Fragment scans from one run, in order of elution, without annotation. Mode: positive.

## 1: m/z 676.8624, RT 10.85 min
#Mass | rel. int.
181.024 | 0.196
200.949 | 0.181
226.954 | 0.948
258.182 | 0.181
295.938 | 0.233
336.189 | 0.196
336.927 | 1.000
337.924 | 0.166
364.931 | 0.184
404.912 | 0.347
439.140 | 0.156
446.915 | 0.230
469.918 | 0.255
472.907 | 0.172
539.247 | 0.175
540.895 | 0.190
606.821 | 0.193
673.464 | 0.184

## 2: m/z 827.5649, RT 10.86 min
#Mass | rel. int.
158.964 | 0.159
210.183 | 0.121
211.150 | 0.125
226.951 | 0.746
265.960 | 0.155
362.927 | 0.256
418.944 | 0.141
419.167 | 0.121
420.887 | 0.250
488.881 | 0.184
490.896 | 0.121
524.343 | 0.180
558.854 | 0.135
608.876 | 0.147
663.522 | 0.123
676.857 | 0.119
756.574 | 0.168
827.569 | 1.000

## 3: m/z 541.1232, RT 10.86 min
#Mass | rel. int.
106.070 | 0.115
130.991 | 0.096
158.964 | 0.274
200.953 | 0.698
201.955 | 0.133
202.960 | 0.091
226.955 | 0.260
242.927 | 0.112
265.958 | 0.083
266.268 | 0.091
270.975 | 0.083
311.929 | 0.086
323.271 | 0.081
471.245 | 0.096
476.300 | 0.107
499.377 | 0.084
502.507 | 0.096
541.123 | 1.000

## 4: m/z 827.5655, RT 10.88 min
#Mass | rel. int.
137.058 | 0.087
226.951 | 0.193
235.119 | 0.078
265.928 | 0.082
265.966 | 0.089
336.932 | 0.140
350.279 | 0.087
352.901 | 0.139
362.927 | 0.102
393.307 | 0.088
404.909 | 0.122
420.891 | 0.107
469.914 | 0.080
488.879 | 0.095
547.419 | 0.093
608.872 | 0.115
757.574 | 0.083
827.568 | 1.000

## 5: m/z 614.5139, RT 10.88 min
#Mass | rel. int.
108.080 | 0.114
120.081 | 0.136
158.962 | 0.148
175.029 | 0.114
197.148 | 0.157
216.922 | 0.128
226.950 | 0.163
273.116 | 0.112
287.237 | 0.159
299.197 | 0.112
313.272 | 0.206
388.017 | 0.136
389.036 | 0.166
427.196 | 0.141
442.284 | 0.130
597.550 | 0.143
612.598 | 0.130
614.517 | 1.000

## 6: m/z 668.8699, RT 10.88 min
#Mass | rel. int.
158.965 | 0.111
164.137 | 0.089
199.115 | 0.090
226.951 | 1.000
227.957 | 0.097
228.962 | 0.090
244.958 | 0.085
271.982 | 0.084
294.940 | 0.162
362.930 | 0.322
362.974 | 0.095
430.919 | 0.228
463.206 | 0.090
498.903 | 0.089
566.900 | 0.172
601.194 | 0.089
601.515 | 0.149
652.639 | 0.095

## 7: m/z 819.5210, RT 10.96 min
#Mass | rel. int.
158.963 | 0.396
160.976 | 0.138
226.950 | 0.596
259.085 | 0.156
362.920 | 0.258
378.962 | 0.156
416.066 | 0.148
475.012 | 0.141
477.361 | 0.151
617.494 | 0.210
634.859 | 0.177
685.459 | 0.143
751.542 | 1.000
751.756 | 0.148
751.996 | 0.151
752.539 | 0.258
753.555 | 0.292
773.507 | 0.166

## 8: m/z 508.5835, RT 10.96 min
#Mass | rel. int.
107.964 | 0.058
112.076 | 0.061
158.962 | 0.067
167.016 | 0.060
174.950 | 0.075
200.958 | 0.091
226.948 | 0.063
242.921 | 0.064
256.296 | 0.061
265.104 | 0.062
265.139 | 0.068
270.314 | 0.118
281.133 | 0.067
291.050 | 0.078
321.339 | 0.072
460.302 | 0.081
506.568 | 0.092
508.587 | 1.000

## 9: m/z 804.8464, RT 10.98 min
#Mass | rel. int.
158.967 | 0.165
226.950 | 1.000
227.950 | 0.168
241.004 | 0.174
294.940 | 0.252
362.930 | 0.423
393.297 | 0.177
407.959 | 0.165
427.256 | 0.197
430.918 | 0.181
498.900 | 0.252
566.896 | 0.219
599.057 | 0.168
770.862 | 0.168
771.885 | 0.252
801.562 | 0.239
802.541 | 0.213
802.697 | 0.219

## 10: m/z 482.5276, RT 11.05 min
#Mass | rel. int.
200.956 | 0.172
205.191 | 0.128
226.944 | 0.154
227.955 | 0.128
230.247 | 0.146
239.085 | 0.123
254.278 | 0.350
258.274 | 0.248
259.275 | 0.159
282.306 | 0.193
286.317 | 0.104
352.974 | 0.112
464.510 | 0.130
465.520 | 0.138
479.247 | 0.141
480.420 | 0.112
480.552 | 0.104
482.530 | 1.000

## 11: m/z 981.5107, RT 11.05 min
#Mass | rel. int.
151.148 | 0.206
158.962 | 0.436
226.949 | 0.827
265.961 | 0.259
270.980 | 0.268
328.060 | 0.226
404.908 | 0.210
430.923 | 0.268
498.894 | 0.189
601.033 | 0.226
634.856 | 0.379
706.898 | 0.325
770.964 | 0.189
777.549 | 1.000
778.215 | 0.202
778.547 | 0.412
799.538 | 0.202
979.726 | 0.210

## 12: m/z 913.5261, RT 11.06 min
#Mass | rel. int.
158.961 | 0.086
200.963 | 0.090
226.952 | 0.293
243.957 | 0.097
292.186 | 0.106
362.927 | 0.213
430.926 | 0.153
446.930 | 0.095
488.868 | 0.101
631.254 | 0.155
634.884 | 0.086
693.816 | 0.101
777.548 | 1.000
778.550 | 0.332
779.550 | 0.145
787.832 | 0.086
799.537 | 0.104
911.572 | 0.108

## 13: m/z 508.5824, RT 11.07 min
#Mass | rel. int.
106.953 | 0.033
158.967 | 0.023
175.953 | 0.046
215.066 | 0.034
242.288 | 0.061
254.276 | 0.031
270.317 | 0.034
271.321 | 0.030
280.272 | 0.029
302.925 | 0.027
372.164 | 0.043
373.167 | 0.024
407.280 | 0.027
441.177 | 0.026
447.365 | 0.028
487.317 | 0.034
506.346 | 0.025
508.582 | 1.000

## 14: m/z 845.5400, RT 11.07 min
#Mass | rel. int.
226.955 | 0.438
299.017 | 0.199
349.205 | 0.186
362.924 | 0.161
375.902 | 0.183
430.916 | 0.256
431.917 | 0.177
472.910 | 0.180
498.913 | 0.328
540.885 | 0.180
566.899 | 0.161
584.484 | 0.177
654.610 | 0.199
702.859 | 0.189
734.835 | 0.173
777.552 | 1.000
778.542 | 0.615
794.008 | 0.161

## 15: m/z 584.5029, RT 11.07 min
#Mass | rel. int.
90.975 | 0.101
145.967 | 0.092
159.964 | 0.095
175.948 | 0.102
200.953 | 0.106
226.950 | 0.465
242.852 | 0.095
243.939 | 0.097
250.161 | 0.104
265.965 | 0.132
272.046 | 0.094
294.942 | 0.109
326.897 | 0.101
336.925 | 0.097
402.335 | 0.106
523.289 | 0.104
582.565 | 0.139
584.500 | 1.000

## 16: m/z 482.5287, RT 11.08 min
#Mass | rel. int.
123.981 | 0.110
142.148 | 0.093
158.969 | 0.112
226.243 | 0.091
240.269 | 0.108
254.282 | 0.211
255.289 | 0.085
258.277 | 0.087
284.106 | 0.093
361.344 | 0.099
365.186 | 0.079
366.252 | 0.091
450.244 | 0.093
461.167 | 0.075
464.516 | 0.187
465.533 | 0.101
480.537 | 0.085
482.533 | 1.000

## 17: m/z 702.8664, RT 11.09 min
#Mass | rel. int.
158.962 | 0.110
226.951 | 1.000
227.955 | 0.076
294.937 | 0.067
362.928 | 0.226
430.914 | 0.046
498.907 | 0.056
699.485 | 0.063

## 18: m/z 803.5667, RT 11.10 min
#Mass | rel. int.
158.962 | 0.323
200.948 | 0.219
217.094 | 0.102
226.950 | 0.854
233.020 | 0.102
294.938 | 0.167
302.109 | 0.104
362.922 | 0.396
430.918 | 0.497
465.221 | 0.146
488.901 | 0.098
498.906 | 0.217
508.612 | 0.102
566.919 | 0.121
635.465 | 0.102
693.841 | 0.109
799.617 | 0.102
803.568 | 1.000

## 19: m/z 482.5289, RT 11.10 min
#Mass | rel. int.
107.970 | 0.101
116.053 | 0.141
213.125 | 0.139
226.253 | 0.107
228.227 | 0.119
230.249 | 0.109
230.926 | 0.091
247.127 | 0.095
254.287 | 0.149
255.286 | 0.115
258.274 | 0.121
286.303 | 0.169
294.940 | 0.099
339.383 | 0.101
441.317 | 0.109
464.515 | 0.209
465.520 | 0.135
482.530 | 1.000

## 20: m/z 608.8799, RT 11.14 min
#Mass | rel. int.
158.972 | 0.232
177.960 | 0.164
197.975 | 0.153
200.950 | 0.833
226.950 | 0.360
265.957 | 0.229
266.963 | 0.167
281.118 | 0.176
294.933 | 0.272
310.186 | 0.159
310.958 | 0.136
336.925 | 1.000
360.288 | 0.184
362.933 | 0.184
378.905 | 0.213
404.904 | 0.246
469.904 | 0.150
472.904 | 0.312

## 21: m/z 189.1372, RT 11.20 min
#Mass | rel. int.
133.074 | 0.164
134.096 | 1.000
136.025 | 0.066
145.091 | 0.156
147.092 | 0.107
148.117 | 0.084
149.117 | 0.406
149.862 | 0.052
150.121 | 0.173
159.109 | 0.141
160.098 | 0.147
171.091 | 0.127
174.121 | 0.161
189.141 | 0.101

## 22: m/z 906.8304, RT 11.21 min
#Mass | rel. int.
143.008 | 0.085
176.977 | 0.094
226.951 | 0.958
232.097 | 0.091
237.149 | 0.097
294.931 | 0.210
362.930 | 0.548
363.930 | 0.214
365.263 | 0.082
407.120 | 0.094
430.757 | 0.094
430.915 | 1.000
431.924 | 0.144
498.904 | 0.849
499.906 | 0.098
566.892 | 0.678
634.881 | 0.184
838.843 | 0.115

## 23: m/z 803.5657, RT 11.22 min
#Mass | rel. int.
140.959 | 0.179
226.952 | 1.000
294.943 | 0.146
336.924 | 0.137
338.944 | 0.135
362.928 | 0.335
430.920 | 0.733
431.914 | 0.154
459.887 | 0.176
490.874 | 0.135
498.911 | 0.148
558.886 | 0.176
608.874 | 0.203
634.870 | 0.170
702.878 | 0.159
770.886 | 0.159
785.587 | 0.140
803.569 | 0.758

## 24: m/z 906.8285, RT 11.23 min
#Mass | rel. int.
226.952 | 1.000
265.956 | 0.130
294.938 | 0.189
333.950 | 0.110
362.926 | 0.767
425.449 | 0.110
430.918 | 0.861
431.920 | 0.297
498.905 | 0.733
560.502 | 0.219
561.486 | 0.149
566.895 | 0.496
625.292 | 0.122
629.200 | 0.110
634.886 | 0.289
638.509 | 0.130
702.876 | 0.165
903.514 | 0.110

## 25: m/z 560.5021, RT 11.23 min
#Mass | rel. int.
142.932 | 0.032
150.137 | 0.033
200.961 | 0.036
216.915 | 0.034
226.953 | 0.107
265.969 | 0.033
278.240 | 0.039
284.916 | 0.040
287.114 | 0.038
288.265 | 0.036
288.951 | 0.034
298.913 | 0.035
336.928 | 0.034
352.898 | 0.032
401.949 | 0.033
407.177 | 0.032
491.381 | 0.045
560.505 | 1.000

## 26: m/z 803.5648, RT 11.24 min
#Mass | rel. int.
158.967 | 0.315
226.952 | 1.000
242.924 | 0.147
263.205 | 0.174
265.958 | 0.228
311.131 | 0.168
362.926 | 0.274
363.950 | 0.160
429.226 | 0.147
430.917 | 0.356
447.923 | 0.158
488.888 | 0.158
498.906 | 0.312
566.862 | 0.198
566.902 | 0.258
801.492 | 0.177
801.612 | 0.196
803.573 | 0.764

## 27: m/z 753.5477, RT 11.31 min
#Mass | rel. int.
145.962 | 0.075
158.966 | 0.068
216.921 | 0.064
226.950 | 0.294
239.237 | 0.065
362.932 | 0.060
401.935 | 0.114
430.909 | 0.070
464.884 | 0.078
469.892 | 0.067
469.937 | 0.093
472.906 | 0.082
498.912 | 0.084
503.381 | 0.064
621.434 | 0.063
709.380 | 0.063
711.379 | 0.103
753.547 | 1.000

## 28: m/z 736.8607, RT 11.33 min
#Mass | rel. int.
150.128 | 0.118
158.962 | 0.120
223.097 | 0.118
226.950 | 1.000
247.052 | 0.123
249.143 | 0.112
294.932 | 0.269
329.275 | 0.129
362.924 | 0.361
420.888 | 0.120
430.916 | 0.309
463.038 | 0.114
492.299 | 0.127
498.910 | 0.199
533.362 | 0.123
566.889 | 0.223
567.895 | 0.127
671.572 | 0.112

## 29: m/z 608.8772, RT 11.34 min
#Mass | rel. int.
106.942 | 0.124
134.021 | 0.113
139.076 | 0.124
158.962 | 0.165
167.063 | 0.117
200.951 | 1.000
201.001 | 0.113
226.947 | 0.382
249.162 | 0.139
266.984 | 0.128
268.941 | 0.117
291.046 | 0.119
311.016 | 0.113
317.901 | 0.137
336.925 | 0.291
391.244 | 0.124
401.949 | 0.119
408.296 | 0.119

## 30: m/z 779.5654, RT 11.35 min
#Mass | rel. int.
158.961 | 0.204
226.948 | 0.172
227.949 | 0.067
265.967 | 0.068
336.924 | 0.131
362.928 | 0.155
430.908 | 0.119
446.891 | 0.078
465.360 | 0.080
514.493 | 0.083
575.315 | 0.078
634.835 | 0.078
646.432 | 0.094
650.835 | 0.068
710.453 | 0.069
719.473 | 0.072
770.798 | 0.120
779.557 | 1.000

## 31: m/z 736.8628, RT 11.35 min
#Mass | rel. int.
158.959 | 0.168
226.948 | 0.916
265.964 | 0.165
294.943 | 0.206
320.945 | 0.174
362.923 | 1.000
430.914 | 0.713
465.381 | 0.165
469.918 | 0.159
491.376 | 0.165
498.901 | 0.352
529.891 | 0.206
542.880 | 0.218
567.858 | 0.174
602.339 | 0.209
634.880 | 0.318
702.871 | 0.199
733.451 | 0.171

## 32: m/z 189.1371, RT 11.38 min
#Mass | rel. int.
95.074 | 0.150
115.050 | 0.069
121.085 | 0.150
132.081 | 0.102
134.094 | 1.000
135.097 | 0.180
148.106 | 0.147
149.119 | 0.360
150.124 | 0.266
156.075 | 0.163
159.100 | 0.125
160.108 | 0.125
173.096 | 0.094
174.111 | 0.266
175.095 | 0.055
187.121 | 0.155
189.139 | 0.163

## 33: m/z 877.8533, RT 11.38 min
#Mass | rel. int.
158.960 | 0.160
200.948 | 0.264
226.949 | 1.000
283.262 | 0.181
336.924 | 0.171
362.927 | 0.187
401.943 | 0.291
430.911 | 0.240
437.198 | 0.160
469.914 | 0.253
472.893 | 0.469
537.909 | 0.205
540.893 | 0.472
605.913 | 0.173
608.874 | 0.187
786.824 | 0.168
838.598 | 0.160
875.519 | 0.619

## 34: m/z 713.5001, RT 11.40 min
#Mass | rel. int.
124.924 | 0.110
158.962 | 0.191
200.948 | 0.211
226.950 | 0.354
227.955 | 0.099
242.916 | 0.166
261.173 | 0.110
294.929 | 0.135
304.969 | 0.108
369.893 | 0.107
390.922 | 0.108
472.904 | 0.103
515.879 | 0.107
515.915 | 0.099
627.444 | 0.110
629.440 | 0.099
711.435 | 0.126
713.499 | 1.000

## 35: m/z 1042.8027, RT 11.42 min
#Mass | rel. int.
122.094 | 0.142
158.964 | 0.213
226.950 | 1.000
227.954 | 0.154
362.931 | 0.264
430.915 | 0.509
498.901 | 0.504
566.891 | 0.937
631.519 | 0.152
634.879 | 0.467
635.889 | 0.164
702.868 | 0.467
702.919 | 0.183
703.869 | 0.183
770.858 | 0.330
783.163 | 0.166
907.539 | 0.193
1027.328 | 0.161

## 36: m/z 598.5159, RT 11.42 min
#Mass | rel. int.
136.106 | 0.115
150.131 | 0.165
158.965 | 0.387
189.054 | 0.162
200.947 | 0.201
226.952 | 1.000
236.151 | 0.132
316.282 | 0.135
352.902 | 0.124
354.905 | 0.130
362.931 | 0.342
363.945 | 0.115
364.925 | 0.150
430.914 | 0.145
465.375 | 0.124
489.152 | 0.132
595.449 | 0.117
598.522 | 0.581

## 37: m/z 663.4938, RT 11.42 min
#Mass | rel. int.
151.073 | 0.180
173.083 | 0.177
226.950 | 0.407
242.094 | 0.130
252.879 | 0.154
252.980 | 0.185
285.077 | 0.133
314.306 | 0.138
327.235 | 0.130
339.197 | 0.162
362.936 | 0.159
414.227 | 0.157
420.907 | 0.149
530.541 | 0.133
598.500 | 0.180
598.515 | 0.180
661.548 | 0.248
663.503 | 1.000

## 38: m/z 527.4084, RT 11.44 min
#Mass | rel. int.
133.105 | 0.123
158.115 | 0.123
158.970 | 0.148
199.230 | 0.123
216.934 | 0.143
218.923 | 0.181
224.935 | 0.121
226.947 | 0.128
259.121 | 0.119
269.291 | 0.106
282.176 | 0.121
371.295 | 0.108
393.295 | 0.134
420.881 | 0.108
482.402 | 0.123
487.377 | 0.104
524.598 | 0.141
527.409 | 1.000

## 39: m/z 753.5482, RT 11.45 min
#Mass | rel. int.
158.963 | 0.346
177.049 | 0.189
226.951 | 0.459
249.143 | 0.201
265.957 | 0.280
294.152 | 0.192
298.231 | 0.198
362.937 | 0.261
401.948 | 0.255
475.911 | 0.186
496.270 | 0.195
566.901 | 0.274
709.384 | 1.000
710.387 | 0.418
711.388 | 0.817
712.397 | 0.456
751.517 | 0.283
753.556 | 0.629

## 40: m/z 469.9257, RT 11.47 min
#Mass | rel. int.
129.986 | 1.000
158.957 | 0.062
197.981 | 0.124
198.015 | 0.208
198.957 | 0.146
200.950 | 0.158
226.960 | 0.161
247.133 | 0.112
256.258 | 0.177
264.119 | 0.180
265.965 | 0.165
271.175 | 0.102
371.168 | 0.199
407.257 | 0.084
431.199 | 0.180
445.352 | 0.102
455.290 | 0.112
467.529 | 0.102

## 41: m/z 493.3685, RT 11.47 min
#Mass | rel. int.
189.021 | 0.983
200.955 | 0.932
216.913 | 0.559
220.929 | 0.899
226.949 | 0.475
227.954 | 0.915
242.287 | 0.966
265.966 | 0.593
278.928 | 1.000
355.134 | 0.644
381.235 | 0.813
387.231 | 0.712
405.183 | 0.864
445.285 | 0.966
479.407 | 0.661
491.285 | 0.915
491.338 | 0.627
491.375 | 0.729

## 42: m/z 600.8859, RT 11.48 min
#Mass | rel. int.
158.965 | 0.129
200.954 | 0.207
226.951 | 1.000
227.951 | 0.186
228.961 | 0.102
294.940 | 0.287
362.930 | 0.374
363.936 | 0.102
368.821 | 0.086
378.902 | 0.098
400.952 | 0.102
430.915 | 0.181
465.245 | 0.088
494.369 | 0.100
498.901 | 0.191
540.891 | 0.102
598.533 | 0.143
598.639 | 0.102

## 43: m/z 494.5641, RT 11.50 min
#Mass | rel. int.
158.964 | 0.097
173.088 | 0.085
216.962 | 0.114
226.948 | 0.069
335.183 | 0.085
361.246 | 0.083
374.264 | 0.070
387.254 | 0.060
391.239 | 0.088
415.154 | 0.056
478.439 | 0.062
489.591 | 0.095
494.565 | 1.000

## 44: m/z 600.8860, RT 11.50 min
#Mass | rel. int.
158.965 | 0.638
189.160 | 0.193
226.951 | 1.000
228.952 | 0.248
249.164 | 0.169
294.937 | 0.360
362.928 | 0.641
392.322 | 0.154
394.884 | 0.169
430.916 | 0.659
463.209 | 0.172
488.874 | 0.172
502.882 | 0.260
565.818 | 0.178
566.881 | 0.314
597.617 | 0.178
598.380 | 0.154
598.510 | 0.224

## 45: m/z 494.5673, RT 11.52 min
#Mass | rel. int.
139.073 | 0.077
150.069 | 0.068
158.962 | 0.143
200.960 | 0.058
226.949 | 0.184
242.933 | 0.072
243.116 | 0.068
337.873 | 0.073
343.221 | 0.083
357.153 | 0.085
360.183 | 0.066
371.166 | 0.061
380.829 | 0.112
417.338 | 0.075
435.228 | 0.089
439.477 | 0.072
492.329 | 0.065
494.568 | 1.000

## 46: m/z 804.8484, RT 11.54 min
#Mass | rel. int.
158.966 | 0.111
226.949 | 1.000
228.951 | 0.107
242.926 | 0.211
243.951 | 0.109
336.926 | 0.100
362.923 | 0.241
397.871 | 0.103
430.917 | 0.350
472.890 | 0.098
498.904 | 0.163
566.889 | 0.149
634.891 | 0.114
666.984 | 0.113
702.860 | 0.129
769.435 | 0.113
770.854 | 0.178
802.585 | 0.192

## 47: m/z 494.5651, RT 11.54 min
#Mass | rel. int.
123.120 | 0.141
148.954 | 0.070
158.966 | 0.070
176.064 | 0.081
222.986 | 0.093
226.955 | 0.081
232.045 | 0.097
242.278 | 0.106
333.217 | 0.091
352.903 | 0.081
360.349 | 0.091
398.888 | 0.046
487.812 | 0.077
490.563 | 0.058
491.013 | 0.070
492.277 | 0.072
492.310 | 0.075
494.567 | 1.000

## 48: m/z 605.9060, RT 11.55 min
#Mass | rel. int.
129.987 | 0.133
150.124 | 0.127
158.964 | 0.225
197.973 | 0.141
198.952 | 0.133
200.953 | 1.000
226.948 | 0.854
264.934 | 0.143
265.961 | 0.695
266.966 | 0.220
294.936 | 0.135
302.866 | 0.210
336.930 | 0.194
356.893 | 0.133
362.945 | 0.141
366.251 | 0.191
509.139 | 0.138
602.537 | 0.133

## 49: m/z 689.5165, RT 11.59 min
#Mass | rel. int.
124.899 | 0.264
158.959 | 0.768
200.948 | 0.566
216.921 | 0.213
226.093 | 0.221
226.949 | 1.000
265.959 | 0.411
269.955 | 0.213
294.936 | 0.244
300.276 | 0.209
352.904 | 0.213
362.929 | 0.333
401.931 | 0.268
404.909 | 0.345
430.909 | 0.225
655.601 | 0.213
666.422 | 0.283
687.464 | 0.256

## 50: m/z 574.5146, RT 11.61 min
#Mass | rel. int.
158.959 | 0.166
174.944 | 0.114
191.099 | 0.092
196.117 | 0.109
201.127 | 0.075
226.954 | 0.270
301.219 | 0.076
304.982 | 0.078
333.308 | 0.113
336.930 | 0.078
344.239 | 0.080
369.163 | 0.081
420.188 | 0.165
422.201 | 0.178
425.944 | 0.083
503.242 | 0.081
571.331 | 0.116
574.515 | 1.000

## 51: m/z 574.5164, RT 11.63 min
#Mass | rel. int.
119.084 | 0.106
123.116 | 0.111
205.195 | 0.092
226.951 | 0.178
227.881 | 0.095
242.000 | 0.107
243.930 | 0.081
268.301 | 0.088
301.220 | 0.092
359.304 | 0.086
379.912 | 0.090
420.193 | 0.131
421.208 | 0.121
422.199 | 0.088
502.882 | 0.078
571.486 | 0.100
572.322 | 0.085
574.522 | 1.000

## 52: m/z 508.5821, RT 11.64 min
#Mass | rel. int.
135.003 | 0.086
140.957 | 0.112
151.134 | 0.120
152.141 | 0.114
158.966 | 0.203
175.951 | 0.089
200.946 | 0.114
226.954 | 0.080
228.232 | 0.084
237.066 | 0.103
256.085 | 0.135
256.288 | 0.097
336.839 | 0.141
438.261 | 0.135
491.372 | 0.105
503.722 | 0.080
506.329 | 0.082
508.585 | 1.000

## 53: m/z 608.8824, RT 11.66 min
#Mass | rel. int.
200.948 | 0.751
226.949 | 0.487
265.961 | 0.675
266.986 | 0.194
268.967 | 0.229
280.193 | 0.185
305.224 | 0.207
311.925 | 0.198
329.224 | 0.191
336.931 | 1.000
355.062 | 0.191
362.924 | 0.191
402.932 | 0.242
404.917 | 0.229
405.925 | 0.217
472.904 | 0.236
606.472 | 0.213
606.560 | 0.306

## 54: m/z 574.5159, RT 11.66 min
#Mass | rel. int.
130.980 | 0.151
142.944 | 0.159
197.976 | 0.128
221.972 | 0.142
226.955 | 0.247
227.954 | 0.162
242.927 | 0.142
242.952 | 0.134
265.966 | 0.179
307.949 | 0.131
332.228 | 0.153
343.237 | 0.148
371.129 | 0.125
420.200 | 0.168
446.902 | 0.148
528.855 | 0.159
572.464 | 0.159
574.523 | 1.000

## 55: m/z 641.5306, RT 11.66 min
#Mass | rel. int.
151.117 | 0.183
154.967 | 0.158
193.120 | 0.222
226.951 | 0.313
243.941 | 0.147
282.118 | 0.177
299.118 | 0.180
352.913 | 0.186
353.201 | 0.147
420.860 | 0.152
430.949 | 0.172
461.408 | 0.183
498.901 | 0.183
514.897 | 0.155
574.509 | 0.510
621.407 | 0.235
639.495 | 0.593
641.524 | 1.000

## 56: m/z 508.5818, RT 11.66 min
#Mass | rel. int.
106.951 | 0.067
106.972 | 0.076
136.108 | 0.074
191.117 | 0.070
200.961 | 0.101
213.154 | 0.068
243.930 | 0.071
256.274 | 0.090
315.914 | 0.076
329.141 | 0.067
336.932 | 0.099
353.190 | 0.084
371.150 | 0.109
410.485 | 0.073
434.806 | 0.073
469.347 | 0.082
480.528 | 0.070
508.585 | 1.000

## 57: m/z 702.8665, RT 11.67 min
#Mass | rel. int.
158.965 | 0.092
226.951 | 1.000
227.955 | 0.064
294.940 | 0.068
362.928 | 0.221
430.916 | 0.119

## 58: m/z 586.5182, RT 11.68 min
#Mass | rel. int.
129.988 | 0.234
140.964 | 0.120
145.103 | 0.131
158.965 | 0.480
205.150 | 0.127
226.952 | 0.386
238.177 | 0.114
243.942 | 0.151
244.967 | 0.127
265.967 | 0.203
271.116 | 0.127
314.970 | 0.118
324.318 | 0.168
328.246 | 0.118
346.227 | 0.116
378.164 | 0.116
584.527 | 0.120
586.520 | 1.000

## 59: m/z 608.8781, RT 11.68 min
#Mass | rel. int.
129.988 | 0.139
150.091 | 0.130
150.125 | 0.159
200.952 | 0.419
226.951 | 0.435
239.946 | 0.121
265.962 | 0.435
269.075 | 0.182
294.934 | 0.132
336.925 | 1.000
401.947 | 0.166
404.917 | 0.271
406.952 | 0.121
430.920 | 0.150
576.407 | 0.210
585.897 | 0.200
605.515 | 0.125
606.532 | 0.132

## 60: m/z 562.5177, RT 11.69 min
#Mass | rel. int.
158.963 | 0.277
194.108 | 0.106
201.170 | 0.118
216.924 | 0.181
218.919 | 0.116
226.952 | 0.562
228.946 | 0.108
235.152 | 0.123
262.253 | 0.227
294.938 | 0.169
307.164 | 0.159
311.926 | 0.137
354.890 | 0.104
409.002 | 0.118
497.356 | 0.104
546.526 | 0.099
559.514 | 0.337
562.516 | 1.000

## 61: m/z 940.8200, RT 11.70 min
#Mass | rel. int.
226.948 | 1.000
294.938 | 0.360
348.114 | 0.187
362.926 | 0.277
410.158 | 0.160
430.923 | 0.267
431.910 | 0.153
490.870 | 0.183
499.911 | 0.157
559.526 | 0.163
598.843 | 0.163
634.895 | 0.320
640.497 | 0.197
668.890 | 0.173
702.859 | 0.167
806.566 | 0.167
838.825 | 0.337
937.696 | 0.173

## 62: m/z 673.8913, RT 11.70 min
#Mass | rel. int.
129.987 | 0.186
158.970 | 0.163
200.950 | 0.324
226.948 | 0.574
265.960 | 1.000
266.977 | 0.173
267.966 | 0.179
289.219 | 0.167
294.934 | 0.179
335.016 | 0.202
336.941 | 0.365
337.933 | 0.163
352.935 | 0.154
366.105 | 0.157
401.945 | 0.189
401.977 | 0.163
637.394 | 0.183
671.951 | 0.212

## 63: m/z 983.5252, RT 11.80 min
#Mass | rel. int.
158.960 | 0.135
226.950 | 1.000
227.952 | 0.144
245.932 | 0.133
265.965 | 0.149
294.938 | 0.133
362.932 | 0.206
393.300 | 0.171
430.910 | 0.320
477.398 | 0.149
576.915 | 0.138
702.876 | 0.209
770.854 | 0.171
779.569 | 0.618
780.155 | 0.133
780.571 | 0.434
783.522 | 0.138
801.543 | 0.222

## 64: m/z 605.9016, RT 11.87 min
#Mass | rel. int.
130.985 | 0.115
158.963 | 0.281
197.975 | 0.223
200.894 | 0.134
200.951 | 1.000
226.949 | 0.422
254.243 | 0.110
264.936 | 0.117
265.957 | 0.674
266.962 | 0.113
269.069 | 0.125
304.300 | 0.127
345.254 | 0.110
362.933 | 0.144
368.130 | 0.137
401.195 | 0.113
437.180 | 0.125
470.952 | 0.110

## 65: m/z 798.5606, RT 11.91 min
#Mass | rel. int.
121.092 | 0.078
136.116 | 1.000
137.121 | 0.149
158.969 | 0.118
216.930 | 0.042
226.959 | 0.112
227.973 | 0.048
293.154 | 0.045
294.947 | 0.061
404.915 | 0.043
430.930 | 0.067
662.638 | 0.054

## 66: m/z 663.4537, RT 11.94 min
#Mass | rel. int.
160.985 | 0.356
200.977 | 0.218
226.980 | 0.548
242.978 | 0.276
265.992 | 0.179
294.962 | 0.176
335.301 | 0.192
352.940 | 0.385
354.947 | 0.176
430.966 | 0.176
495.327 | 0.471
495.424 | 0.202
551.395 | 1.000
553.438 | 0.224
607.463 | 0.410
608.474 | 0.250
660.692 | 0.317
661.597 | 0.513

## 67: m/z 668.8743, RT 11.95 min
#Mass | rel. int.
158.996 | 0.202
226.999 | 1.000
242.153 | 0.153
294.996 | 0.283
337.002 | 0.148
363.004 | 0.604
396.088 | 0.151
402.052 | 0.124
431.004 | 0.449
432.008 | 0.202
499.015 | 0.144
532.137 | 0.117
567.003 | 0.225
639.221 | 0.119
661.038 | 0.211
665.670 | 0.148
666.636 | 0.146
666.679 | 0.124

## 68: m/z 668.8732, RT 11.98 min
#Mass | rel. int.
150.169 | 0.084
159.013 | 0.233
227.020 | 1.000
229.011 | 0.088
269.285 | 0.081
295.026 | 0.189
312.022 | 0.072
363.035 | 0.298
431.047 | 0.481
437.292 | 0.078
499.051 | 0.120
531.028 | 0.075
567.063 | 0.173
568.072 | 0.116
590.042 | 0.086
666.729 | 0.119
666.794 | 0.092
667.339 | 0.091

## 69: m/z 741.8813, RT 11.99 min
#Mass | rel. int.
159.011 | 0.447
195.152 | 0.152
201.010 | 0.418
227.021 | 0.927
243.015 | 0.202
266.042 | 1.000
295.024 | 0.424
311.027 | 0.158
337.032 | 0.398
363.032 | 0.406
405.041 | 0.351
433.338 | 0.152
448.046 | 0.161
462.499 | 0.161
522.740 | 0.152
607.640 | 0.158
651.093 | 0.190
739.871 | 0.251

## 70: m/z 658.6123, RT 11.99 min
#Mass | rel. int.
130.026 | 0.388
159.010 | 1.000
201.008 | 0.532
227.019 | 0.640
231.236 | 0.403
253.033 | 0.353
266.033 | 0.734
316.039 | 0.345
337.024 | 0.338
338.033 | 0.374
388.188 | 0.374
402.056 | 0.381
435.030 | 0.381
475.044 | 0.432
500.517 | 0.374
543.034 | 0.353
589.678 | 0.374
594.028 | 0.388

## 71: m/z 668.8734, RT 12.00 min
#Mass | rel. int.
192.210 | 0.132
213.224 | 0.098
227.039 | 1.000
228.048 | 0.095
247.024 | 0.117
295.055 | 0.121
363.068 | 0.216
415.408 | 0.104
431.080 | 0.615
463.975 | 0.121
465.404 | 0.097
499.096 | 0.379
503.237 | 0.102
567.118 | 0.122
635.132 | 0.194
639.085 | 0.093
665.655 | 0.093
665.707 | 0.119

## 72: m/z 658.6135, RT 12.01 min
#Mass | rel. int.
130.032 | 0.257
135.052 | 0.295
141.014 | 0.240
159.025 | 0.426
201.021 | 0.295
227.040 | 1.000
247.134 | 0.240
337.061 | 0.251
347.152 | 0.262
353.220 | 0.229
367.042 | 0.246
429.197 | 0.229
522.781 | 0.251
525.638 | 0.262
541.097 | 0.240
588.794 | 0.235
589.777 | 0.240
624.388 | 0.410

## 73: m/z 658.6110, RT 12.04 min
#Mass | rel. int.
103.066 | 0.687
137.031 | 0.510
160.042 | 0.562
203.048 | 0.625
227.059 | 1.000
266.079 | 0.521
295.086 | 0.531
321.015 | 0.604
328.055 | 0.781
363.094 | 0.552
367.082 | 0.562
384.129 | 0.667
405.114 | 0.625
431.104 | 0.542
435.202 | 0.500
441.521 | 0.552
495.682 | 0.625
618.704 | 0.542

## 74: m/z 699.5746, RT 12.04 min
#Mass | rel. int.
159.037 | 0.164
227.059 | 1.000
228.062 | 0.055
295.078 | 0.212
363.099 | 0.263
405.130 | 0.041
431.119 | 0.124

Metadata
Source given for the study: Scleractinia
Mass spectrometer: maXis
Preparation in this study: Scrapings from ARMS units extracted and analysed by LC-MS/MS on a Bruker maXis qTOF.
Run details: method: maXis qTOF LC-MS; material: ARMS unit scrapings; setting: coral reef with pH gradient, Papua New Guinea
Title: Papua New Guinea pH gradient ARMS
Accession: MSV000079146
